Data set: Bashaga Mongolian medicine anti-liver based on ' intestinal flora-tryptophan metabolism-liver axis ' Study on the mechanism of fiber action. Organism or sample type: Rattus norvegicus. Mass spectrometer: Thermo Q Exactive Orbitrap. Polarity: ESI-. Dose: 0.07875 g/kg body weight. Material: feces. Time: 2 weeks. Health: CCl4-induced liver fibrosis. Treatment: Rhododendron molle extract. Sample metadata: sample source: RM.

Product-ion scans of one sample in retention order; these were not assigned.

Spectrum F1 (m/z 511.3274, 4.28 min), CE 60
61.987 46
79.956 100
80.964 91
96.959 41
132.050 27
152.178 23
462.970 27

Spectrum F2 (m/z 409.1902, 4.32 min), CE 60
61.987 3
79.956 21
80.964 100
96.959 20

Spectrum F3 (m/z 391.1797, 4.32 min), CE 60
64.432 4
69.149 4
76.066 3
79.956 49
80.964 100
92.341 10
98.515 5
110.693 4
151.298 4
297.387 5

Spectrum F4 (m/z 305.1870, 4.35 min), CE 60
59.012 100
76.049 14
79.956 19
99.903 19
145.174 17
253.733 16
291.949 16

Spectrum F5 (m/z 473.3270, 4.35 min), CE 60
61.987 14
79.956 21
96.868 8
96.959 100
204.017 8
218.885 9
223.860 8

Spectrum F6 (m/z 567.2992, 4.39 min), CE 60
59.887 9
59.908 8
61.987 38
79.081 9
79.956 59
80.963 8
95.951 44
96.959 100
179.140 8
229.986 9

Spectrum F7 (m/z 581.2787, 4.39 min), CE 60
61.987 52
69.957 9
79.956 13
96.959 100
205.142 11
301.135 12

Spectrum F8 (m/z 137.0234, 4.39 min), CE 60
65.038 9
93.033 100
94.036 5

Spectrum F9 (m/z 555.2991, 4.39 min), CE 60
61.987 23
79.956 16
80.964 4
87.979 3
95.951 5
96.959 100
164.159 3
316.139 4

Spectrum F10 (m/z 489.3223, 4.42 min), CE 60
58.897 58
61.933 60
61.987 100
73.052 62
83.049 72
263.290 62
464.933 67

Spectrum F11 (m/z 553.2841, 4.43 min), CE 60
61.987 9
79.956 43
80.964 7
95.951 17
96.959 100
553.284 3

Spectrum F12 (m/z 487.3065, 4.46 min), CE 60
61.987 48
79.956 27
80.964 18
89.866 19
93.871 18
96.959 100
114.978 23
145.147 18
418.207 21

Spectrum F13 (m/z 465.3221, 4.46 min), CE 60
61.987 37
69.003 20
78.958 100
79.956 34
96.959 44
351.711 21

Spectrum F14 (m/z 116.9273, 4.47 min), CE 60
99.924 100
100.925 12
116.927 17

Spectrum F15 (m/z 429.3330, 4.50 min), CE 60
61.987 63
79.956 79
80.964 47
96.959 100
139.115 40
144.145 42
230.047 43
255.067 43

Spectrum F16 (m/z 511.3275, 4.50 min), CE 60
61.987 87
79.956 96
80.964 48
96.959 100
121.978 41
173.890 45
244.893 41
292.025 43

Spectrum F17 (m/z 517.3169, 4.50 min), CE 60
61.987 100
96.958 48
114.983 25
121.028 34
467.079 26

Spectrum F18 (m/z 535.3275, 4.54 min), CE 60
61.987 100
79.956 51
95.933 22
96.959 34
113.059 24
157.994 29
248.796 24
527.482 25

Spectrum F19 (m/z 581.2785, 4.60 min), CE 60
61.987 9
79.956 38
80.964 8
95.951 17
96.959 100
581.280 3

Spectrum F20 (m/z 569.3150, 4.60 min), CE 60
61.987 21
79.956 16
80.964 6
83.049 6
95.951 3
96.959 100
569.314 2

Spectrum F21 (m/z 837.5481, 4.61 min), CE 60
187.224 82
246.740 88
749.883 89
782.250 100

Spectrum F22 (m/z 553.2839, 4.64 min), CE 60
61.987 8
79.956 17
95.951 11
96.959 100
407.279 3

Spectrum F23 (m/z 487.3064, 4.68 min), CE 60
57.033 16
61.987 20
71.049 29
79.956 22
91.041 16
96.959 100
113.021 16
207.012 17
293.193 15
487.307 80

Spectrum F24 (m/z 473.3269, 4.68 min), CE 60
79.956 100
96.959 89
226.973 54
337.155 61
361.037 54
473.326 68

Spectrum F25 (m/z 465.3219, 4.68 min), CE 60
57.033 18
61.987 94
69.033 25
78.958 20
79.956 23
96.959 100
107.966 18

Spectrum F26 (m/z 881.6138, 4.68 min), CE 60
124.837 100
170.136 92
179.167 100
284.852 93

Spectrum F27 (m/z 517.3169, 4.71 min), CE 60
79.956 94
94.100 91
96.959 97
104.962 92
118.903 89
346.140 100
499.966 100

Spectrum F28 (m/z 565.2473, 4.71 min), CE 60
61.987 18
79.956 100
83.049 18
95.951 39
96.959 61
99.027 5
117.918 4
257.876 5
458.529 6

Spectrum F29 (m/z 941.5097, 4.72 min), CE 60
70.979 65
99.090 85
299.300 96
306.313 100
471.172 93

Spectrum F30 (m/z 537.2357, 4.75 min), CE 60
61.987 44
77.917 9
79.956 100
81.952 16
96.958 56
102.852 10
115.914 12
151.004 12
174.038 11
174.897 10

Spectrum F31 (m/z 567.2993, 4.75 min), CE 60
61.987 12
79.956 51
80.964 8
83.049 2
95.951 24
96.959 100
176.960 2
257.138 2
301.336 2

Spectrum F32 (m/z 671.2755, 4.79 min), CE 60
59.012 3
64.958 2
79.956 11
80.964 100
153.941 2
161.948 2
170.013 2
215.150 2
307.358 3
488.104 3

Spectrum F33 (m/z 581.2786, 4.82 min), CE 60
61.987 19
79.956 75
95.951 17
96.959 100
190.229 13
464.492 11

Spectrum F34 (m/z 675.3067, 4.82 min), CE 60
59.986 69
61.987 83
80.964 84
182.106 71
463.116 89
521.233 100

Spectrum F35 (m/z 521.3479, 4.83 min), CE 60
56.632 21
56.729 25
58.195 23
61.987 63
68.869 27
92.339 38
92.344 100
127.796 28
146.385 27

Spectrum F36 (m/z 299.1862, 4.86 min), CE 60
50.483 65
63.433 69
81.703 77
92.345 100
220.633 75

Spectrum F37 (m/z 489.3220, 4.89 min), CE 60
60.991 7
83.049 100
108.988 8
264.327 8
270.775 7
347.237 8
434.354 8
470.815 8
489.319 15

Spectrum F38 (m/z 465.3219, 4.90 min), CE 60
57.033 25
79.956 28
96.959 100
133.953 14
197.839 15
255.854 16
361.224 18
381.267 20

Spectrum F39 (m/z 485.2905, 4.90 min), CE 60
61.987 100
79.956 12
83.049 13
96.959 19
310.199 13
310.988 14
329.364 14
390.695 15

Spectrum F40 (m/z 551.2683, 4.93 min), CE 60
61.987 44
63.054 4
79.956 100
80.964 8
95.951 26
96.959 46
120.938 6
373.875 6

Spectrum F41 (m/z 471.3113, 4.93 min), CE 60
57.033 13
61.987 23
69.033 11
96.959 83
109.064 18
149.050 14
202.928 14
453.300 14
471.310 100

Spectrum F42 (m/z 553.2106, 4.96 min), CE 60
61.987 36
67.907 3
79.956 30
80.963 3
95.951 14
96.959 100
477.312 4

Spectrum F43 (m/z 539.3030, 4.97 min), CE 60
61.987 29
79.956 46
95.951 12
96.959 100
154.024 6
218.097 5
261.765 5
382.068 5
426.964 5

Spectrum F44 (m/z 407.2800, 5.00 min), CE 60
51.994 19
57.898 15
80.963 44
378.100 22
386.737 18
407.279 100

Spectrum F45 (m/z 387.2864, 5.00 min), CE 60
56.972 73
81.999 85
89.113 80
134.091 85
179.799 93
186.984 94
340.707 100

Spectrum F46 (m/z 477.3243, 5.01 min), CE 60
51.228 33
61.987 80
75.708 44
88.295 38
92.340 86
92.345 100
105.285 39
150.446 41
224.957 43

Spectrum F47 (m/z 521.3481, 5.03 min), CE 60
79.956 100
96.958 93
97.097 67
329.999 71
490.734 72

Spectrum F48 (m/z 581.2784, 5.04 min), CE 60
61.987 17
79.956 63
80.963 19
96.959 100
405.689 16
471.995 18
516.846 16

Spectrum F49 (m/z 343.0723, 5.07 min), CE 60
57.015 46
57.193 40
92.340 76
92.345 100
129.719 47
149.696 50
254.085 75

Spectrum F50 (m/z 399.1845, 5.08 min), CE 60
56.993 6
79.956 100
95.951 17
107.849 9
121.042 7
140.896 8
154.009 7

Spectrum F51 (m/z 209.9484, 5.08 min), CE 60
61.987 100
92.343 5
94.248 4
126.631 4
131.072 4
150.733 4

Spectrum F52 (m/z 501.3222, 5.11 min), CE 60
61.987 100
73.094 60
96.958 70
218.754 76

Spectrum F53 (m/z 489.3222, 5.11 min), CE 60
61.987 82
62.979 73
83.049 100
165.127 93
470.261 99

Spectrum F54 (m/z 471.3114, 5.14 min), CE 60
61.987 12
83.049 15
96.959 100
96.965 15
116.153 11
126.857 10
278.800 9
471.311 39

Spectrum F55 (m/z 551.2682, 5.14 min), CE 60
79.956 100
80.964 3
83.049 21
95.951 36
96.959 45
163.006 11
521.226 3
551.267 4

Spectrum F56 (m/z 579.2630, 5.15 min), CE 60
51.987 3
79.956 100
80.964 6
83.049 23
95.951 46
96.959 48
163.006 7
311.757 4
350.384 4
461.355 4

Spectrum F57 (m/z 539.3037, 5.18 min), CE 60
61.987 3
79.956 26
80.964 3
95.951 5
96.959 100
207.015 3
290.140 5
415.720 3
457.425 4

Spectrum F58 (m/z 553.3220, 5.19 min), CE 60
61.987 9
79.956 100
81.952 8
83.049 5
95.951 45
96.959 66
347.853 4
477.810 5

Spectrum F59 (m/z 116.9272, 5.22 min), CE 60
89.851 2
92.341 12
92.661 2
99.924 100
100.925 11
107.404 2
109.182 2
116.927 13

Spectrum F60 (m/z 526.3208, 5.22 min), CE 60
61.987 88
96.959 100
223.813 21
240.749 22
251.980 25
302.740 19
322.223 21
328.766 25
339.270 18
361.897 23
